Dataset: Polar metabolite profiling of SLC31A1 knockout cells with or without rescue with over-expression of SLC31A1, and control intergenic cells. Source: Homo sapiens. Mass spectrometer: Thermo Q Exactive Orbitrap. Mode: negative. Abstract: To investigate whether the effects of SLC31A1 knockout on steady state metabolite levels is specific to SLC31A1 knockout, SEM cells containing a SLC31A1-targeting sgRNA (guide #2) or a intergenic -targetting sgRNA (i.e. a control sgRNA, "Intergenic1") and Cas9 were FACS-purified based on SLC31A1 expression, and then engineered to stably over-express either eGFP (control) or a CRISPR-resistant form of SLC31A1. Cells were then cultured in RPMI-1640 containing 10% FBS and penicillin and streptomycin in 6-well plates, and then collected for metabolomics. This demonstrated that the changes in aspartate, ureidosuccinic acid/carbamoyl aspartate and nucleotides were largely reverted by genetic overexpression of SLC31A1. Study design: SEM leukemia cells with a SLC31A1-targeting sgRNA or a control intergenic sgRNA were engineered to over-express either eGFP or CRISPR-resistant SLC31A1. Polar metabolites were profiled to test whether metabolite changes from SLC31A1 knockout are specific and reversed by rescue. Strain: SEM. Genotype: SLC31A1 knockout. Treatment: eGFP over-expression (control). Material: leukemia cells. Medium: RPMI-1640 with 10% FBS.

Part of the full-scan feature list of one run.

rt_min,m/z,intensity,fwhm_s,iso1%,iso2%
4.64,233.981,5.9e6,5,-,-
4.67,258.004,3.8e6,13,-,-
4.67,232.993,3.8e6,9,-,-
4.67,258.094,3.8e6,12,-,-
4.70,153.993,1.3e7,11,-,-
4.70,261.996,9.3e6,93,-,-
4.70,244.973,8.7e6,33,-,-
4.70,154.996,6.1e6,41,-,-
4.72,153.993,1.4e7,6,-,-
4.72,106.996,9.6e6,110,-,-
4.72,230.981,9.3e6,60,-,-
4.78,87.885,2.2e7,10,-,-
4.78,257.963,9.6e6,8,-,-
4.80,110.991,4.1e7,37,-,-
4.80,170.995,1.1e7,106,-,-
4.80,308.991,1.0e7,91,-,-
4.80,203.995,9.0e6,71,-,-
4.80,394.923,5.5e6,9,-,-
4.82,395.008,3.8e6,38,-,-
4.83,257.873,3.8e6,5,-,-
4.86,153.992,9.1e6,10,-,-
4.86,306.967,7.8e6,71,-,-
4.91,155.993,3.4e7,108,-,-
4.91,398.956,7.8e6,59,-,-
4.91,791.014,5.6e6,6,-,-
4.91,154.003,5.6e6,8,-,-
4.91,307.004,4.9e6,97,-,-
4.94,306.985,7.3e8,105,-,-
4.94,153.997,7.2e8,108,-,-
4.94,175.010,4.5e6,37,-,-
4.96,260.981,3.5e7,104,-,-
4.96,138.020,3.1e7,106,-,-
4.96,398.968,9.6e6,47,-,-
4.96,124.987,4.3e6,10,-,-
4.96,395.175,4.2e6,57,-,-
4.99,217.986,4.5e6,52,-,-
5.01,308.981,6.5e7,103,-,-
5.01,154.996,7.2e6,10,-,-
5.01,156.001,4.2e6,19,-,-
5.04,139.989,2.5e7,11,-,-
5.04,395.179,4.5e6,7,-,-
5.07,307.989,9.1e7,104,-,-
5.07,153.993,9.1e6,6,-,-
5.07,309.985,8.9e6,101,-,-
5.07,228.979,4.8e6,7,-,-
5.12,261.980,3.0e7,103,-,-
5.12,394.916,3.9e6,10,-,-
5.15,87.885,3.1e7,22,-,-
5.17,87.996,9.6e6,52,-,-
5.17,795.936,7.0e6,51,-,-
5.17,233.981,4.6e6,6,-,-
5.17,88.105,3.7e6,40,-,-
5.23,306.967,6.0e6,27,-,-
5.23,394.923,5.6e6,30,-,-
5.25,394.965,4.5e9,101,16,8
5.25,276.988,3.1e7,88,-,-
5.25,794.936,2.2e7,65,-,-
5.25,98.743,8.0e6,98,-,-
5.28,155.000,4.8e7,108,-,-
5.28,394.916,4.2e6,7,-,-
5.31,154.003,4.9e6,6,-,-
5.31,395.008,4.5e6,21,-,-
5.33,153.988,4.1e6,8,-,-
5.33,148.994,4.1e6,11,-,-
5.35,394.993,2.6e7,89,-,-
5.36,790.938,9.1e8,67,35,23
5.36,123.994,4.1e6,22,-,-
5.36,164.018,3.9e6,24,-,-
5.38,87.885,3.4e7,16,-,-
5.38,394.931,1.2e7,58,-,-
5.41,87.883,2.1e7,19,-,-
5.41,395.000,1.3e7,70,-,-
5.41,277.996,6.9e6,32,-,-
5.41,216.979,4.5e6,19,-,-
5.44,394.755,5.0e6,27,-,-
5.44,87.995,5.0e6,78,-,-
5.44,306.971,4.5e6,37,-,-
5.46,394.987,1.5e7,37,-,-
5.49,321.985,4.8e6,51,-,-
5.49,395.180,4.4e6,20,-,-
5.52,199.982,7.6e6,29,-,-
5.52,154.003,5.8e6,5,-,-
5.52,156.001,4.8e6,16,-,-
5.52,154.995,4.5e6,8,-,-
5.54,138.986,3.5e8,24,6,5
5.60,228.013,6.7e7,24,12,4
5.60,416.947,5.5e6,13,22,-
5.60,335.016,4.2e6,10,-,-
5.62,269.039,4.6e7,33,17,-
5.62,272.002,3.1e7,26,15,-
5.62,199.022,5.2e6,22,-,-
5.65,198.014,1.3e7,27,-,-
5.70,94.981,1.8e7,11,-,-
5.73,178.992,4.4e6,43,-,-
5.76,277.009,7.2e6,43,-,-
5.76,319.003,4.6e6,31,-,-
5.78,276.017,1.9e7,41,-,-
5.81,89.025,8.9e7,21,4,-
5.86,362.993,1.6e8,43,-,-
5.86,275.013,1.6e8,42,-,-
5.86,758.966,4.9e7,49,34,17
5.86,316.040,7.9e6,42,-,-
5.89,245.015,1.9e7,41,-,-
5.91,246.023,5.9e6,41,-,-
5.97,726.994,4.4e7,33,-,-
5.97,363.997,2.4e7,44,-,-
5.97,137.105,9.5e6,27,-,-
5.97,728.994,5.2e6,35,-,-
5.99,217.020,5.6e6,44,-,-
6.01,257.982,2.6e8,3,14,16
6.01,350.976,3.3e7,3,16,9
6.01,229.987,1.8e7,3,12,11
6.01,308.981,1.4e7,3,12,-
6.01,275.979,6.6e6,3,-,-
6.01,273.977,5.4e6,3,15,-
6.01,303.975,5.3e6,3,-,-
6.01,394.987,4.9e6,10,-,-
6.02,130.087,3.4e7,32,6,-
6.05,137.105,9.0e6,13,-,-
6.07,257.982,1.9e8,3,13,9
6.07,138.986,2.0e7,13,-,-
6.07,229.986,1.9e7,3,12,9
6.07,275.979,4.4e6,3,-,-
6.12,128.035,5.8e6,11,-,-
6.15,727.998,1.5e7,33,-,-
6.31,89.025,8.9e7,27,-,-
6.36,257.982,7.3e7,3,13,14
6.36,791.941,2.1e7,11,-,-
6.36,229.986,7.2e6,3,11,-
6.43,350.975,7.2e6,3,-,-
6.44,257.982,6.6e7,3,12,14
6.44,187.042,5.9e7,27,6,-
6.44,186.046,1.4e7,27,9,26
6.44,229.986,5.7e6,3,20,11
6.73,426.938,5.7e6,83,-,-
6.73,138.020,4.5e6,10,-,-
7.00,364.991,6.1e8,8,15,8
7.00,128.035,2.4e8,10,5,1
7.00,730.990,4.8e6,8,49,-
7.00,389.012,4.5e6,5,12,6
7.00,464.916,4.0e6,8,24,-
7.02,321.001,1.8e7,7,14,8
7.03,146.046,2.4e7,10,6,1
7.03,165.997,1.1e7,8,7,-
7.03,141.031,6.4e6,8,-,-
7.03,147.030,5.7e6,10,-,-
7.03,191.020,5.5e6,10,-,-
7.03,364.967,4.7e6,8,-,-
7.03,364.972,4.4e6,7,-,-
7.03,120.999,4.2e6,8,8,-
7.03,193.035,3.7e6,10,-,-
7.05,274.000,2.4e7,6,12,8
7.05,593.960,1.1e7,7,26,11
7.05,230.010,8.0e6,6,10,7
7.05,123.999,6.6e6,8,7,-
7.05,161.009,5.4e6,5,-,-
7.08,75.009,2.6e7,5,-,-
7.11,122.086,5.7e6,6,-,-
7.13,75.009,6.3e7,5,2,1
7.13,159.011,3.8e7,8,4,-
7.13,158.014,9.2e6,8,6,16
7.13,157.025,6.1e6,11,7,-
7.13,113.036,4.3e6,11,7,-
7.16,161.009,7.1e7,6,6,1
7.16,245.011,1.6e7,8,7,1
7.16,244.015,3.8e6,8,-,-
7.18,330.015,1.0e7,8,-,-
7.19,75.009,6.7e7,6,2,1
7.19,331.012,4.4e7,8,10,-
7.19,99.009,4.2e7,11,4,2
7.19,116.072,1.6e7,13,6,-
7.19,323.026,8.0e6,8,11,3
7.21,126.905,6.4e6,8,-,-
7.24,305.032,4.0e6,13,9,4
7.27,126.905,5.7e6,8,-,-
7.32,257.982,1.5e7,45,-,-
7.34,94.981,2.7e7,21,-,-
7.37,333.019,2.1e7,16,16,-
7.37,171.041,1.3e7,16,7,-
7.37,289.029,1.0e7,15,15,-
7.37,152.996,7.3e6,11,-,-
7.37,242.028,4.7e6,14,17,-
7.42,114.056,5.6e7,17,6,-
7.42,286.920,4.2e6,67,-,-
7.42,120.070,3.8e6,16,-,-
7.53,194.906,4.5e6,16,-,-
7.53,106.996,3.7e6,65,-,-
7.56,105.019,1.6e7,5,-,-
7.61,180.067,1.0e7,16,9,-
7.64,190.094,6.9e6,14,-,-
7.66,106.023,7.8e6,6,-,-
7.69,253.002,4.2e6,16,6,4
7.72,219.032,2.5e8,16,6,2
7.72,218.036,6.2e7,16,-,-
7.74,208.993,3.8e6,22,-,-
7.96,153.997,4.0e7,8,-,-
7.98,790.939,9.6e6,24,33,22
7.98,130.015,5.0e6,34,-,-
7.98,625.950,4.8e6,22,26,15
7.98,190.036,4.6e6,34,-,-
